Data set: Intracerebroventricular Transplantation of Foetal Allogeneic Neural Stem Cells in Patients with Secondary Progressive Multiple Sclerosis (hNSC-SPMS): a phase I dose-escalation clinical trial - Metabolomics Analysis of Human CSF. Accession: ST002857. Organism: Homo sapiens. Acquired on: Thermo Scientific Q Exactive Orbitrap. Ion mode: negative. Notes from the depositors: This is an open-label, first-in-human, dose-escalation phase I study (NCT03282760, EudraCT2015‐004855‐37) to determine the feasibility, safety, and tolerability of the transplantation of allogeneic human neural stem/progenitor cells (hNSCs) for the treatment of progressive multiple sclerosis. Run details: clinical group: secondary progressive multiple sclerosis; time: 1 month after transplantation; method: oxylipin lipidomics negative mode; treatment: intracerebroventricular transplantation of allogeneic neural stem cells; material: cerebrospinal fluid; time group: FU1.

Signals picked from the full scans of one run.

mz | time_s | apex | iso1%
265.1474 | 318 | 1.2e5 | -
639.1821 | 318 | 1.2e5 | -
242.0386 | 318 | 1.1e5 | -
282.9942 | 318 | 1.1e5 | -
118.9611 | 318 | 9.8e4 | -
598.1299 | 318 | 8.1e4 | -
126.0548 | 318 | 6.9e4 | -
106.0397 | 318 | 6.8e4 | -
143.0451 | 318 | 5.7e4 | -
301.0411 | 318 | 1.6e5 | -
243.0352 | 318 | 1.4e5 | -
210.0660 | 318 | 1.1e5 | -
657.1586 | 318 | 8.0e4 | -
101.9324 | 318 | 5.8e4 | -
311.0992 | 319 | 7.7e4 | -
509.0638 | 319 | 2.8e5 | 36
449.3117 | 319 | 1.6e5 | -
531.0458 | 319 | 1.3e5 | -
553.1095 | 319 | 1.3e5 | 45
391.0192 | 319 | 1.3e5 | -
599.1140 | 319 | 7.7e4 | -
381.0537 | 319 | 6.5e4 | -
145.0493 | 319 | 5.2e4 | -
321.2099 | 319 | 1.1e5 | -
109.0393 | 319 | 1.1e5 | -
433.0659 | 319 | 8.7e4 | -
436.0822 | 319 | 8.2e4 | -
607.4697 | 319 | 7.5e4 | -
171.1017 | 319 | 5.7e4 | -
120.0554 | 319 | 4.8e4 | -
211.0632 | 319 | 8.8e4 | -
717.4438 | 319 | 5.5e4 | -
162.8924 | 319 | 5.0e4 | -
238.9585 | 319 | 4.9e4 | -
187.0968 | 319 | 3.8e4 | -
173.1175 | 319 | 3.7e4 | -
577.1037 | 319 | 3.5e4 | -
155.0815 | 319 | 3.0e4 | -
567.0884 | 320 | 2.7e5 | 32
507.0302 | 320 | 4.9e4 | -
743.1399 | 320 | 3.0e4 | -
431.0325 | 320 | 1.5e5 | -
433.0112 | 320 | 9.1e4 | -
495.0487 | 320 | 7.8e4 | -
312.1721 | 320 | 6.1e4 | -
649.0886 | 320 | 5.6e4 | -
157.0859 | 320 | 4.8e4 | -
451.0224 | 320 | 4.1e4 | -
393.1720 | 320 | 3.8e4 | -
304.9644 | 320 | 3.5e4 | -
164.0820 | 320 | 3.3e4 | -
606.3778 | 320 | 3.3e4 | -
149.0709 | 320 | 3.1e4 | -
403.0917 | 320 | 3.0e4 | -
144.0654 | 320 | 2.8e4 | -
160.9728 | 320 | 2.2e4 | -
192.9277 | 320 | 2.1e4 | -
103.0386 | 320 | 1.2e5 | -
222.6847 | 320 | 8.7e4 | -
238.6785 | 320 | 8.6e4 | -
297.2438 | 320 | 6.5e4 | -
180.9722 | 320 | 4.3e4 | -
730.1787 | 320 | 4.1e4 | -
241.2166 | 320 | 3.5e4 | -
182.0815 | 320 | 2.9e4 | -
439.1524 | 321 | 2.5e4 | -
125.0707 | 321 | 2.2e4 | -
137.0263 | 321 | 1.9e5 | -
419.0507 | 321 | 3.9e4 | -
307.0470 | 321 | 2.3e4 | -
164.8945 | 321 | 2.1e4 | -
300.0253 | 321 | 2.0e5 | -
301.0230 | 321 | 1.6e5 | -
319.2309 | 321 | 7.1e4 | -
557.0595 | 321 | 3.7e4 | -
433.0288 | 321 | 3.3e4 | -
437.0795 | 321 | 3.0e4 | -
425.0532 | 321 | 2.9e4 | -
302.0226 | 321 | 2.2e4 | -
158.8920 | 321 | 2.0e4 | -
317.1063 | 322 | 3.2e4 | -
227.1650 | 322 | 2.9e4 | -
127.0388 | 322 | 2.3e4 | -
137.0708 | 323 | 4.2e4 | -
644.1419 | 323 | 1.9e4 | -
509.0641 | 324 | 1.9e5 | 41
373.0630 | 324 | 1.3e5 | 25
589.0866 | 324 | 1.1e5 | 44
531.0462 | 324 | 9.5e4 | 40
524.0809 | 324 | 5.9e4 | 52
433.0662 | 324 | 5.4e4 | 34
535.0982 | 324 | 4.2e4 | 44
660.0273 | 324 | 3.4e4 | 66
616.1040 | 324 | 1.9e4 | -
667.0480 | 324 | 2.9e5 | 49
418.9581 | 324 | 1.7e5 | 30
391.0193 | 324 | 1.1e5 | 32
689.0925 | 324 | 8.4e4 | 46
759.0434 | 324 | 7.2e4 | 66
553.1093 | 324 | 6.6e4 | 46
735.0349 | 324 | 4.8e4 | 58
527.0203 | 324 | 4.3e4 | 31
437.0248 | 324 | 3.2e4 | -
576.9970 | 324 | 3.1e4 | 50
318.9800 | 324 | 3.0e4 | -
689.0305 | 324 | 2.9e4 | 56
703.0241 | 324 | 2.2e4 | -
569.0674 | 324 | 2.2e4 | 41
713.0528 | 324 | 9.7e4 | 58
662.0555 | 324 | 4.4e4 | 53
683.0923 | 324 | 2.9e4 | -
703.1079 | 324 | 2.0e4 | 50
659.0815 | 324 | 1.9e4 | 65
657.0196 | 325 | 2.0e4 | -
439.2832 | 326 | 4.4e4 | -
433.0111 | 327 | 1.1e5 | 37
271.2280 | 327 | 1.0e5 | 21
649.0890 | 327 | 8.4e4 | 49
451.0227 | 327 | 8.3e4 | 35
150.0118 | 327 | 3.9e4 | -
591.0496 | 327 | 3.6e4 | 53
595.1016 | 327 | 1.8e5 | 57
493.0696 | 327 | 8.9e4 | 36
505.0511 | 327 | 4.2e4 | 47
659.4013 | 327 | 3.7e4 | 32
573.0900 | 327 | 3.3e4 | 59
537.1143 | 327 | 2.8e4 | 54
369.3008 | 327 | 2.5e4 | -
773.0949 | 327 | 2.2e4 | 65
515.0514 | 327 | 2.0e4 | -
457.3173 | 328 | 3.2e4 | -
227.2012 | 328 | 1.1e5 | 18
223.3750 | 328 | 6.1e4 | -
239.4445 | 328 | 5.0e4 | -
295.1892 | 328 | 4.7e4 | -
222.6791 | 328 | 3.8e4 | -
238.6724 | 328 | 3.0e4 | -
165.2608 | 328 | 2.4e4 | -
222.6841 | 328 | 3.1e4 | -
238.6776 | 328 | 2.6e4 | -
649.0350 | 329 | 8.9e4 | 40
761.1319 | 329 | 3.2e4 | 58
581.0490 | 329 | 2.7e5 | 55
707.0767 | 329 | 2.7e5 | 58
490.9960 | 329 | 1.4e5 | 42
739.0875 | 329 | 1.1e5 | 57
717.1053 | 329 | 7.8e4 | 65
734.0956 | 329 | 5.9e4 | 55
307.0471 | 329 | 3.4e4 | -
233.0279 | 329 | 3.3e4 | -
755.1332 | 329 | 2.7e4 | 48
642.1075 | 329 | 1.9e4 | -
721.1288 | 329 | 1.3e5 | 66
159.0084 | 329 | 3.4e4 | -
748.1468 | 329 | 2.1e4 | 59
497.0927 | 331 | 1.0e5 | 40
568.3620 | 331 | 5.7e4 | 35
691.4278 | 331 | 4.3e4 | 47
489.2778 | 331 | 3.0e4 | -
685.4175 | 331 | 2.4e4 | 39
433.3321 | 331 | 2.0e4 | -
327.2330 | 331 | 2.3e5 | 24
357.0139 | 331 | 1.2e5 | 22
659.0270 | 331 | 9.2e4 | 56
511.2336 | 331 | 6.8e4 | -
731.0669 | 331 | 6.6e4 | 71
323.2204 | 331 | 6.3e4 | 16
395.2204 | 331 | 2.8e4 | -
613.5415 | 331 | 2.4e4 | -
241.1807 | 331 | 2.3e4 | -
298.1563 | 331 | 2.0e4 | -
557.4784 | 331 | 1.9e4 | -
160.9727 | 331 | 1.9e4 | -
463.2339 | 331 | 5.2e4 | -
643.0859 | 331 | 3.9e4 | 59
299.2590 | 331 | 3.9e4 | -
585.5102 | 331 | 3.6e4 | 37
116.9195 | 331 | 2.8e4 | -
351.2515 | 331 | 2.8e4 | -
475.1598 | 331 | 1.9e4 | -
474.1921 | 332 | 2.8e4 | -
717.4438 | 332 | 2.7e4 | -
613.0759 | 333 | 2.8e5 | 58
297.2436 | 333 | 9.0e4 | 15
649.0543 | 333 | 6.5e4 | -
651.0521 | 333 | 4.5e4 | 48
432.0325 | 333 | 4.3e4 | -
655.0686 | 333 | 3.7e4 | 56
659.0820 | 333 | 3.2e4 | 60
523.0260 | 333 | 2.2e4 | -
352.2858 | 333 | 2.2e4 | -
301.0231 | 333 | 2.4e5 | -
282.9947 | 333 | 7.5e4 | -
374.0630 | 333 | 4.4e4 | -
151.0502 | 333 | 4.0e4 | -
343.0527 | 333 | 2.3e4 | -
490.9961 | 334 | 2.6e5 | 41
761.1323 | 334 | 2.0e5 | 73
739.0872 | 334 | 1.7e5 | 64
557.0595 | 334 | 1.4e5 | 49
734.0959 | 334 | 1.2e5 | 55
785.0926 | 334 | 9.4e4 | 60
723.1275 | 334 | 7.6e4 | 58
649.0344 | 334 | 7.1e4 | -
447.0820 | 334 | 6.8e4 | 42
103.0386 | 334 | 6.7e4 | -
163.0605 | 334 | 5.7e4 | -
722.1299 | 334 | 5.3e4 | -
755.1327 | 334 | 5.2e4 | 64
457.3172 | 334 | 5.0e4 | -
775.1470 | 334 | 4.3e4 | 64
627.0553 | 334 | 3.7e4 | 45
641.1071 | 334 | 3.4e4 | 61
775.1838 | 334 | 3.3e4 | 66
653.0887 | 334 | 3.2e4 | 65
388.0973 | 334 | 3.1e4 | -
759.1139 | 334 | 3.0e4 | 73
740.1215 | 334 | 3.0e4 | -
561.0538 | 334 | 2.3e4 | -
741.1205 | 334 | 2.5e4 | -
748.1463 | 334 | 2.2e4 | -
657.0467 | 335 | 5.0e4 | 62
611.1147 | 335 | 4.5e4 | 52
525.0787 | 335 | 2.5e4 | -
473.3059 | 335 | 2.1e4 | -
117.0543 | 335 | 8.7e4 | -
242.1758 | 335 | 2.7e4 | -
573.0904 | 336 | 3.1e4 | -
475.1598 | 336 | 3.0e4 | -
474.1918 | 336 | 2.9e4 | -
493.0691 | 336 | 1.3e5 | 43
537.1136 | 336 | 8.8e4 | -
407.2649 | 336 | 1.0e5 | -
269.2123 | 336 | 9.2e4 | 14
509.0100 | 336 | 8.0e4 | 32
667.5326 | 336 | 7.4e4 | 30
504.1507 | 336 | 4.2e4 | -
411.1581 | 336 | 3.3e4 | -
538.1854 | 336 | 3.2e4 | -
257.1755 | 336 | 3.1e4 | -
284.2674 | 336 | 2.8e4 | -
285.2071 | 336 | 2.5e4 | -
112.9842 | 337 | 2.4e5 | -
199.1332 | 337 | 3.3e4 | -
283.2641 | 337 | 2.3e5 | -
473.2807 | 337 | 1.9e5 | -
393.0700 | 337 | 1.4e5 | -
253.2171 | 337 | 1.2e5 | -
538.1310 | 337 | 9.7e4 | -
537.4176 | 337 | 7.3e4 | -
283.9944 | 337 | 6.1e4 | -
355.0336 | 337 | 5.5e4 | -
191.0189 | 337 | 5.3e4 | -
121.0573 | 337 | 4.6e4 | -
301.0230 | 338 | 2.7e5 | -
431.1222 | 338 | 2.3e5 | -
339.0019 | 338 | 2.1e5 | -
639.1266 | 338 | 2.0e5 | 52
115.4046 | 338 | 1.8e5 | -
460.8391 | 338 | 1.6e5 | -
120.8254 | 338 | 1.6e5 | -
281.0155 | 338 | 1.6e5 | -
549.1308 | 338 | 1.5e5 | 42
633.0568 | 338 | 1.5e5 | 41
537.1329 | 338 | 1.3e5 | -
208.9755 | 338 | 1.2e5 | -
461.3975 | 338 | 1.1e5 | -
653.0895 | 338 | 1.1e5 | -
375.0243 | 338 | 9.8e4 | -
301.0053 | 338 | 8.3e4 | -
226.9863 | 338 | 8.0e4 | -
120.9416 | 338 | 7.8e4 | -
139.0058 | 338 | 7.5e4 | -
506.8054 | 338 | 7.5e4 | -
555.0967 | 338 | 7.5e4 | -
338.9887 | 338 | 6.5e4 | -
358.9925 | 338 | 5.2e4 | -
560.1481 | 338 | 8.1e4 | -
575.1081 | 338 | 7.2e4 | -
120.9594 | 338 | 7.0e4 | -
530.1353 | 338 | 5.4e4 | -
529.1036 | 338 | 1.5e5 | -
474.2861 | 338 | 8.5e4 | -
505.9433 | 339 | 2.2e5 | -
460.8455 | 339 | 9.5e4 | -
579.1799 | 339 | 8.0e4 | -
611.1325 | 339 | 2.6e5 | -
612.1344 | 339 | 1.7e5 | -
449.0438 | 339 | 1.6e5 | -
525.0770 | 339 | 8.4e4 | -
491.0904 | 339 | 7.9e4 | -
570.0862 | 339 | 4.6e4 | -
546.1308 | 339 | 3.8e4 | -
377.0028 | 340 | 6.7e4 | -
195.0142 | 340 | 6.0e4 | -
448.0830 | 340 | 5.3e4 | -
495.0481 | 340 | 4.9e4 | -
561.1486 | 340 | 4.3e4 | -
467.3737 | 340 | 3.2e4 | -
312.1719 | 340 | 4.5e4 | -
725.0864 | 341 | 2.6e5 | 63
367.2637 | 341 | 8.4e4 | -
265.1476 | 341 | 3.3e4 | -
433.1029 | 341 | 2.7e5 | -
509.0096 | 341 | 2.0e5 | -
167.0191 | 341 | 2.0e5 | -
672.1465 | 341 | 1.5e5 | 51
581.0491 | 341 | 1.4e5 | 56
709.0760 | 341 | 1.4e5 | -
707.0761 | 341 | 1.4e5 | -
708.0765 | 341 | 1.4e5 | -
357.0137 | 341 | 9.5e4 | -
210.0658 | 341 | 9.0e4 | -
490.9977 | 341 | 8.6e4 | -
489.2776 | 341 | 8.4e4 | -
717.1062 | 341 | 8.0e4 | -
133.0677 | 341 | 8.0e4 | -
150.9877 | 341 | 6.6e4 | -
340.2034 | 341 | 5.9e4 | -
734.0952 | 341 | 5.8e4 | -
378.2760 | 341 | 5.3e4 | -
418.9594 | 341 | 3.7e4 | -
315.0574 | 341 | 2.4e5 | -
699.1862 | 341 | 2.0e5 | 67
300.0427 | 341 | 1.9e5 | -
136.0466 | 341 | 1.6e5 | -
137.0439 | 341 | 1.0e5 | -
243.0531 | 341 | 9.4e4 | -
227.0217 | 341 | 7.7e4 | -
241.0387 | 341 | 7.7e4 | -
164.8213 | 341 | 5.0e4 | -
103.0386 | 341 | 4.7e4 | -
223.3745 | 341 | 4.4e4 | -
714.2029 | 341 | 3.8e4 | -
285.0647 | 342 | 1.4e5 | -
211.0457 | 342 | 1.0e5 | -
301.0407 | 342 | 8.2e4 | -
164.8183 | 342 | 7.3e4 | -
118.9611 | 342 | 3.6e4 | -
151.0782 | 342 | 2.6e4 | -
499.3646 | 342 | 6.3e4 | -
165.2604 | 342 | 1.3e5 | -
313.6553 | 342 | 1.3e5 | -
745.1169 | 343 | 5.6e4 | 73
238.6727 | 343 | 2.5e4 | -
156.9799 | 343 | 2.1e4 | -
316.0581 | 343 | 3.1e4 | -
530.1369 | 343 | 2.8e4 | -
500.3666 | 343 | 2.0e4 | -
511.2335 | 344 | 2.2e4 | -
475.1314 | 344 | 2.6e5 | 44
521.1368 | 344 | 1.5e5 | 36
432.0321 | 344 | 3.5e4 | -
750.0782 | 344 | 3.4e4 | 63
659.0267 | 344 | 2.0e5 | 60
795.1477 | 344 | 1.5e5 | 67
613.0755 | 344 | 1.2e5 | 58
785.0542 | 344 | 1.0e5 | 61
391.2523 | 344 | 3.8e4 | -
160.8916 | 344 | 2.6e4 | -
433.0292 | 344 | 2.3e4 | -
687.1129 | 344 | 2.0e4 | -
641.0145 | 345 | 3.2e4 | -
445.3325 | 345 | 2.3e4 | -
656.0689 | 345 | 3.2e4 | -
158.0449 | 345 | 2.2e4 | -
522.3192 | 346 | 9.2e4 | 45
519.8383 | 346 | 8.7e4 | -
771.1157 | 346 | 8.0e4 | -
597.0795 | 346 | 7.6e4 | -
773.1149 | 346 | 5.8e4 | 41
477.3431 | 346 | 4.9e4 | -
725.1762 | 346 | 2.9e4 | -
696.1468 | 346 | 2.4e5 | -
697.1474 | 346 | 1.9e5 | 63
423.0092 | 346 | 1.7e5 | 29
347.0111 | 346 | 1.6e5 | -
539.0926 | 346 | 1.4e5 | 32
589.0700 | 346 | 1.3e5 | -
304.9642 | 346 | 1.3e5 | -
695.1655 | 346 | 1.2e5 | -
710.1652 | 346 | 1.0e5 | 57
772.1168 | 346 | 6.7e4 | -
389.0584 | 346 | 5.9e4 | -
274.9715 | 346 | 4.8e4 | -
350.9695 | 346 | 4.1e4 | -
453.0367 | 346 | 4.0e4 | -
591.0670 | 346 | 3.6e4 | -
393.0169 | 346 | 3.4e4 | -
121.0030 | 346 | 2.6e4 | -
232.9241 | 346 | 2.5e4 | -
713.0549 | 346 | 2.2e4 | -
732.0671 | 346 | 2.4e5 | -
701.1660 | 346 | 2.0e5 | 71
642.1073 | 346 | 2.0e5 | -
465.0562 | 346 | 1.3e5 | 33
644.1056 | 346 | 7.7e4 | -
681.1507 | 346 | 7.4e4 | -
703.1421 | 346 | 6.5e4 | 68
682.1497 | 346 | 5.7e4 | -
